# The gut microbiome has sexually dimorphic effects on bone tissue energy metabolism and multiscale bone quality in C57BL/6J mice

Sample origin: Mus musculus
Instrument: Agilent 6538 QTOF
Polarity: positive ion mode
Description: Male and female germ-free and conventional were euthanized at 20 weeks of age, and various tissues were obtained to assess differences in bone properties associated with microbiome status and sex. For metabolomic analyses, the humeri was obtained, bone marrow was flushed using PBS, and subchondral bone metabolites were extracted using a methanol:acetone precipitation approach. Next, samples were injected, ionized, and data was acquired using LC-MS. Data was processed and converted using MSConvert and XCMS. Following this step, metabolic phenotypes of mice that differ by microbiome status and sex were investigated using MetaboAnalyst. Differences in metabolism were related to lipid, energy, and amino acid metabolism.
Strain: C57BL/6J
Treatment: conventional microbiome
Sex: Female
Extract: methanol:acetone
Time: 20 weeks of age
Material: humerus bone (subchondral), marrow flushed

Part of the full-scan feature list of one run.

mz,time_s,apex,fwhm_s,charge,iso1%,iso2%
204.884,554,3.6e3,60,-,-,-
113.935,554,2.9e3,26,-,-,-
112.987,554,1.9e3,16,-,-,-
262.918,554,1.6e3,56,-,-,-
289.155,554,1.6e3,31,-,-,-
111.940,556,5.1e3,109,-,-,-
110.941,556,4.3e3,176,-,-,-
148.093,556,1.2e3,12,-,-,-
124.322,556,1.2e3,11,-,-,-
193.923,557,3.7e3,50,-,-,-
140.915,557,1.9e3,27,-,-,-
197.891,557,1.8e3,29,-,-,-
110.956,559,2.3e3,16,-,-,-
104.954,559,2.1e3,10,-,-,-
241.877,559,1.6e3,18,-,-,-
305.148,559,1.4e3,12,-,-,-
124.272,560,1.0e3,7,-,-,-
245.095,561,1.7e3,38,-,-,-
226.152,561,1.6e3,10,-,-,-
131.959,563,1.6e3,63,-,-,-
123.054,564,1.6e3,19,-,-,-
616.001,565,2.8e3,7,-,-,-
102.940,565,2.1e3,14,-,-,-
124.175,565,1.5e3,97,-,-,-
100.939,565,1.5e3,15,-,-,-
162.939,565,1.1e3,12,-,-,-
194.932,567,1.8e3,14,-,-,-
126.089,568,2.1e3,25,-,-,-
200.852,568,1.6e3,20,-,-,-
193.928,569,3.8e3,26,-,-,-
124.295,569,1.2e3,22,-,-,-
111.965,569,1.2e3,7,-,-,-
134.891,571,4.8e3,102,-,-,-
115.956,571,4.6e3,79,-,-,-
245.133,571,1.8e3,20,-,-,-
241.882,571,1.6e3,11,-,-,-
221.874,571,1.2e3,22,-,-,-
217.103,574,3.8e3,18,-,-,-
158.959,574,2.0e3,52,-,-,-
124.183,574,1.2e3,12,-,-,-
124.241,574,1.1e3,10,-,-,-
124.365,574,9.0e2,8,-,-,-
162.894,576,1.2e3,18,-,-,-
120.964,578,5.8e3,15,-,-,-
301.134,578,1.2e3,10,-,-,-
124.287,578,1.1e3,18,-,-,-
118.964,580,1.4e3,35,-,-,-
1221.976,580,1.1e3,29,-,-,-
139.104,582,2.4e3,23,-,-,-
123.054,582,2.2e3,12,-,-,-
215.119,582,1.9e3,72,-,-,-
124.218,582,1.2e3,16,-,-,-
132.899,583,1.6e3,33,-,-,-
110.970,583,1.5e3,14,-,-,-
124.198,583,1.3e3,10,-,-,-
282.902,583,1.0e3,14,-,-,-
141.953,584,4.0e3,46,-,-,-
113.939,584,2.5e3,38,-,-,-
172.861,584,2.0e3,16,-,-,-
295.188,584,1.2e3,27,-,-,-
245.095,586,1.9e3,53,-,-,-
124.160,586,1.9e3,23,-,-,-
160.947,587,1.7e3,20,-,-,-
285.276,587,1.6e3,19,-,-,-
198.125,587,1.5e3,23,-,-,-
289.119,587,1.3e3,12,-,-,-
133.964,587,1.3e3,12,-,-,-
213.886,589,2.3e3,37,-,-,-
100.928,589,2.0e3,33,-,-,-
128.956,589,1.9e3,31,-,-,-
272.873,589,1.3e3,12,-,-,-
324.886,589,1.1e3,12,-,-,-
114.088,590,1.6e3,22,-,-,-
111.965,590,1.2e3,11,-,-,-
166.128,591,2.3e3,74,-,-,-
660.362,591,1.4e3,7,-,-,-
104.954,591,1.4e3,10,-,-,-
245.127,591,1.4e3,20,-,-,-
237.869,591,1.2e3,11,-,-,-
124.163,593,1.8e3,35,-,-,-
100.939,593,1.6e3,22,-,-,-
256.902,593,1.3e3,11,-,-,-
139.100,594,2.3e3,20,-,-,-
158.946,594,1.3e3,15,-,-,-
221.874,595,1.1e3,8,-,-,-
161.977,597,1.3e3,27,-,-,-
120.968,598,4.4e3,30,-,-,-
1559.910,598,1.7e3,252,-,-,-
105.940,598,1.4e3,11,-,-,-
148.906,598,1.2e3,12,-,-,-
124.191,598,1.1e3,12,-,-,-
1259.932,601,2.5e3,183,-,-,-
139.104,601,2.0e3,75,-,-,-
234.902,601,1.5e3,35,-,-,-
124.210,601,8.4e2,10,-,-,-
113.935,602,2.5e3,95,-,-,-
123.054,602,1.3e3,19,-,-,-
118.964,602,1.2e3,19,-,-,-
141.957,604,3.4e3,37,-,-,-
220.860,605,1.4e3,22,-,-,-
204.889,606,1.9e3,12,-,-,-
295.188,606,1.2e3,10,-,-,-
162.899,608,1.1e3,10,-,-,-
172.861,609,1.5e3,37,-,-,-
217.097,610,4.2e3,11,-,-,-
128.948,610,2.1e3,16,-,-,-
213.881,610,1.8e3,14,-,-,-
104.954,610,1.1e3,14,-,-,-
198.125,610,1.1e3,11,-,-,-
121.086,612,2.2e3,89,-,-,-
130.998,612,1.9e3,54,-,-,-
194.932,612,1.1e3,10,-,-,-
200.852,613,1.4e3,22,-,-,-
241.877,614,2.0e3,69,-,-,-
125.960,614,1.4e3,11,-,-,-
245.133,614,1.3e3,19,-,-,-
110.956,614,1.3e3,14,-,-,-
132.099,614,1.0e3,15,-,-,-
232.886,614,9.9e2,11,-,-,-
226.152,616,1.9e3,50,-,-,-
256.902,616,1.8e3,20,-,-,-
175.118,616,1.6e3,18,-,-,-
197.910,616,1.3e3,12,-,-,-
125.964,616,1.2e3,20,-,-,-
243.888,616,1.2e3,19,-,-,-
193.928,617,2.8e3,20,-,-,-
353.263,617,1.7e3,50,-,-,-
282.902,617,1.0e3,22,-,-,-
220.880,619,3.7e3,139,-,-,-
139.100,619,2.1e3,12,-,-,-
139.117,619,1.2e3,11,-,-,-
288.918,620,1.6e3,143,-,-,-
220.932,620,1.4e3,12,-,-,-
128.960,621,2.0e3,29,-,-,-
262.918,623,1.7e3,25,-,-,-
140.919,623,1.4e3,22,-,-,-
111.965,623,1.3e3,16,-,-,-
124.245,623,1.0e3,19,-,-,-
100.928,624,2.0e3,11,-,-,-
285.276,624,1.7e3,26,-,-,-
124.160,624,1.5e3,26,-,-,-
177.955,624,1.3e3,12,-,-,-
126.062,624,1.2e3,11,-,-,-
124.268,624,8.5e2,12,-,-,-
200.852,625,1.9e3,87,-,-,-
204.889,625,1.7e3,10,-,-,-
198.121,627,1.3e3,18,-,-,-
110.970,628,1.2e3,12,-,-,-
122.141,628,9.7e2,10,-,-,-
172.856,629,1.4e3,19,-,-,-
111.943,631,4.1e3,25,-,-,-
128.948,631,1.6e3,22,-,-,-
194.932,631,1.6e3,14,-,-,-
243.936,631,1.1e3,7,-,-,-
126.089,631,8.4e2,19,-,-,-
116.947,632,1.4e3,8,-,-,-
289.155,632,1.4e3,18,-,-,-
184.883,633,4.3e3,180,-,-,-
217.103,635,3.9e3,61,-,-,-
118.964,635,1.1e3,29,-,-,-
245.127,636,1.5e3,10,-,-,-
125.960,636,1.3e3,14,-,-,-
234.902,636,1.2e3,33,-,-,-
100.932,638,1.8e3,8,-,-,-
148.906,638,1.7e3,37,-,-,-
177.955,638,1.3e3,12,-,-,-
120.968,639,3.9e3,11,-,-,-
213.886,639,2.0e3,40,-,-,-
220.927,640,1.5e3,23,-,-,-
197.891,640,1.5e3,10,-,-,-
149.935,640,1.1e3,11,-,-,-
217.097,642,4.8e3,25,-,-,-
143.995,642,3.3e3,121,-,-,-
123.054,642,1.6e3,49,-,-,-
301.134,642,1.5e3,60,-,-,-
295.188,642,1.5e3,83,-,-,-
141.933,642,1.4e3,31,-,-,-
120.964,643,4.1e3,30,-,-,-
141.953,643,3.1e3,5,-,-,-
162.123,643,1.9e3,18,-,-,-
104.104,644,2.0e3,64,-,-,-
285.276,644,1.8e3,8,-,-,-
105.940,644,1.6e3,15,-,-,-
115.956,648,3.6e3,83,-,-,-
132.899,650,1.5e3,38,-,-,-
120.078,650,1.4e3,40,-,-,-
226.158,650,1.2e3,8,-,-,-
158.946,650,1.1e3,11,-,-,-
285.271,653,2.1e3,5,-,-,-
142.945,654,1.3e3,18,-,-,-
237.869,655,1.8e3,42,-,-,-
318.871,655,1.1e3,38,-,-,-
256.902,657,1.9e3,71,-,-,-
128.960,657,1.6e3,12,-,-,-
215.119,657,1.5e3,61,-,-,-
116.102,657,1.2e3,15,-,-,-
285.276,658,2.1e3,31,-,-,-
245.133,658,1.6e3,8,-,-,-
172.861,658,1.5e3,10,-,-,-
110.956,658,1.2e3,10,-,-,-
324.886,658,1.0e3,16,-,-,-
193.923,659,3.3e3,45,-,-,-
301.134,659,1.3e3,16,-,-,-
243.882,659,1.1e3,8,-,-,-
120.907,659,9.8e2,23,-,-,-
204.889,661,1.8e3,11,-,-,-
100.932,661,1.5e3,7,-,-,-
116.928,661,1.3e3,44,-,-,-
289.119,661,9.8e2,22,-,-,-
262.918,662,1.4e3,18,-,-,-
124.160,662,1.3e3,49,-,-,-
289.155,663,1.4e3,18,-,-,-
381.291,663,9.2e2,14,-,-,-
124.183,663,9.0e2,14,-,-,-
134.891,665,3.2e3,57,-,-,-
161.977,665,1.7e3,27,-,-,-
353.263,666,1.4e3,33,-,-,-
142.945,668,1.6e3,22,-,-,-
125.960,668,1.3e3,20,-,-,-
118.964,668,1.1e3,10,-,-,-
305.154,669,1.8e3,67,-,-,-
130.998,669,1.8e3,61,-,-,-
175.118,669,1.2e3,11,-,-,-
100.074,670,1.1e3,20,-,-,-
198.125,672,1.4e3,18,-,-,-
297.164,672,1.1e3,16,-,-,-
126.089,672,1.0e3,11,-,-,-
305.148,673,1.7e3,14,-,-,-
100.928,674,2.0e3,54,-,-,-
245.133,674,9.4e2,7,-,-,-
221.874,676,1.2e3,14,-,-,-
120.078,676,1.1e3,12,-,-,-
126.997,677,1.8e3,112,-,-,-
178.884,677,1.7e3,10,-,-,-
140.915,677,1.5e3,11,-,-,-
234.902,677,1.1e3,18,-,-,-
128.960,678,1.5e3,15,-,-,-
128.948,678,1.4e3,14,-,-,-
120.968,680,3.2e3,11,-,-,-
157.886,680,1.2e3,8,-,-,-
110.056,680,1.1e3,15,-,-,-
220.927,681,1.4e3,12,-,-,-
319.219,681,8.6e2,12,-,-,-
204.889,683,1.5e3,10,-,-,-
132.899,683,1.4e3,19,-,-,-
102.127,684,2.0e3,34,-,-,-
162.123,684,1.6e3,31,-,-,-
116.947,684,1.1e3,25,-,-,-
220.932,685,1.2e3,37,-,-,-
267.113,685,9.3e2,10,-,-,-
137.106,687,4.1e3,106,-,-,-
166.128,687,2.3e3,53,-,-,-
213.881,687,1.7e3,16,-,-,-
121.086,687,1.5e3,79,-,-,-
140.915,688,1.5e3,11,-,-,-
124.175,688,9.4e2,40,-,-,-
130.155,689,2.1e3,112,-,-,-
245.095,689,1.7e3,108,-,-,-
172.861,689,1.2e3,15,-,-,-
241.877,691,2.3e3,68,-,-,-
139.104,691,2.0e3,22,-,-,-
193.904,692,1.4e3,19,-,-,-
226.152,692,1.3e3,18,-,-,-
120.968,693,2.7e3,23,-,-,-
220.880,698,2.2e3,64,-,-,-
100.074,698,1.4e3,20,-,-,-
120.964,699,3.5e3,26,-,-,-
215.083,699,1.6e3,29,-,-,-
353.256,699,1.3e3,11,-,-,-
113.939,700,1.7e3,26,-,-,-
158.959,700,1.7e3,89,-,-,-
132.099,700,1.5e3,10,-,-,-
213.886,700,1.2e3,10,-,-,-
198.121,700,1.0e3,11,-,-,-
123.054,702,1.6e3,63,-,-,-
262.918,702,1.3e3,54,-,-,-
217.097,703,4.1e3,29,-,-,-
114.955,703,2.7e3,72,-,-,-
204.884,703,1.6e3,19,-,-,-
282.897,703,8.3e2,14,-,-,-
108.077,704,3.1e3,124,-,-,-
172.861,706,1.4e3,8,-,-,-
132.063,706,1.1e3,25,-,-,-
126.961,707,3.1e3,29,-,-,-
139.100,707,1.8e3,11,-,-,-
285.276,707,1.6e3,15,-,-,-
115.960,710,2.7e3,16,-,-,-
100.939,711,1.2e3,10,-,-,-
246.857,713,1.0e3,31,-,-,-
217.103,714,3.9e3,10,-,-,-
133.924,715,2.2e3,34,-,-,-
193.928,717,2.6e3,7,-,-,-
213.886,717,1.9e3,53,-,-,-
132.099,717,1.1e3,8,-,-,-
201.883,717,9.6e2,7,-,-,-
131.999,718,1.4e3,15,-,-,-
241.882,718,1.3e3,12,-,-,-
134.887,719,2.1e3,14,-,-,-
243.888,719,1.7e3,11,-,-,-
295.188,719,1.6e3,11,-,-,-
113.935,719,1.6e3,16,-,-,-
162.123,719,1.5e3,113,-,-,-
100.988,719,9.4e2,10,-,-,-
120.968,721,3.4e3,15,-,-,-
139.104,721,1.6e3,19,-,-,-
111.940,722,2.7e3,29,-,-,-
121.086,722,1.3e3,41,-,-,-
259.108,723,8.9e2,12,-,-,-
285.276,725,2.1e3,56,-,-,-
172.089,725,9.8e2,26,-,-,-
193.991,725,9.2e2,8,-,-,-
126.961,726,2.6e3,10,-,-,-
226.152,726,1.5e3,33,-,-,-
161.101,726,1.3e3,15,-,-,-
109.987,726,1.1e3,19,-,-,-
1243.954,726,1.0e3,33,-,-,-
140.915,727,1.8e3,18,-,-,-
193.972,727,1.2e3,27,-,-,-
239.234,727,9.5e2,7,-,-,-
269.129,727,9.1e2,10,-,-,-
111.943,729,2.0e3,23,-,-,-
256.902,729,1.2e3,33,-,-,-
132.899,729,1.0e3,23,-,-,-
128.960,730,1.6e3,41,-,-,-
132.063,730,1.3e3,49,-,-,-
157.891,730,9.2e2,14,-,-,-
175.118,732,1.5e3,10,-,-,-
125.960,732,1.2e3,12,-,-,-
243.888,733,1.3e3,45,-,-,-
123.966,734,2.5e3,12,-,-,-
139.100,734,1.8e3,14,-,-,-
146.077,734,1.5e3,26,-,-,-
172.861,737,1.3e3,8,-,-,-
297.164,737,1.2e3,10,-,-,-
126.961,740,2.6e3,11,-,-,-
161.977,740,1.5e3,87,-,-,-
217.103,741,4.3e3,45,-,-,-
126.957,741,2.8e3,14,-,-,-
220.880,741,1.7e3,19,-,-,-
324.886,741,1.1e3,19,-,-,-
115.960,742,2.2e3,16,-,-,-
102.127,742,1.7e3,54,-,-,-
105.940,742,1.4e3,8,-,-,-
289.155,742,1.4e3,46,-,-,-
166.133,744,1.9e3,11,-,-,-
116.928,744,1.4e3,27,-,-,-
126.997,745,1.2e3,16,-,-,-
204.884,747,1.6e3,15,-,-,-
301.134,747,1.5e3,54,-,-,-
104.104,747,1.4e3,41,-,-,-
198.121,747,9.8e2,26,-,-,-
125.960,751,9.8e2,12,-,-,-
200.852,752,1.6e3,20,-,-,-
250.174,752,1.1e3,10,-,-,-
152.901,753,2.4e3,63,-,-,-
158.972,753,1.3e3,46,-,-,-
243.936,755,1.0e3,8,-,-,-
240.839,755,9.8e2,12,-,-,-
132.899,756,1.2e3,10,-,-,-
110.956,756,1.1e3,14,-,-,-
120.078,756,9.6e2,16,-,-,-
1243.954,756,8.5e2,10,-,-,-
245.127,757,1.0e3,23,-,-,-
285.271,759,2.0e3,29,-,-,-
166.133,759,1.5e3,16,-,-,-
134.940,759,1.4e3,11,-,-,-
215.083,759,1.3e3,14,-,-,-
120.964,760,3.4e3,30,-,-,-
124.152,760,2.1e3,119,-,-,-
231.900,760,1.9e3,11,-,-,-
297.164,760,1.4e3,14,-,-,-
1521.951,760,9.0e2,34,-,-,-
126.961,762,2.9e3,18,-,-,-
110.974,762,1.3e3,8,-,-,-
106.062,762,9.6e2,11,-,-,-
301.134,763,1.5e3,12,-,-,-
226.152,763,1.2e3,26,-,-,-
100.928,764,1.6e3,69,-,-,-
200.852,764,1.3e3,7,-,-,-
100.074,764,1.0e3,8,-,-,-
134.891,766,2.5e3,75,-,-,-
121.086,766,1.1e3,23,-,-,-
164.925,767,3.6e3,356,-,-,-
239.234,767,1.2e3,22,-,-,-
162.916,768,2.0e3,40,-,-,-
220.880,768,1.2e3,12,-,-,-
128.948,768,1.2e3,12,-,-,-
241.877,768,1.2e3,30,-,-,-
289.155,768,1.1e3,22,-,-,-
221.874,770,1.4e3,18,-,-,-
213.886,770,1.2e3,8,-,-,-
149.021,770,1.0e3,11,-,-,-
148.110,771,1.9e3,26,-,-,-
111.943,771,1.6e3,12,-,-,-
256.902,771,1.1e3,11,-,-,-
204.889,772,1.5e3,23,-,-,-
158.972,772,1.3e3,14,-,-,-
124.175,774,7.5e2,10,-,-,-
113.939,775,1.5e3,27,-,-,-
215.083,775,1.1e3,34,-,-,-
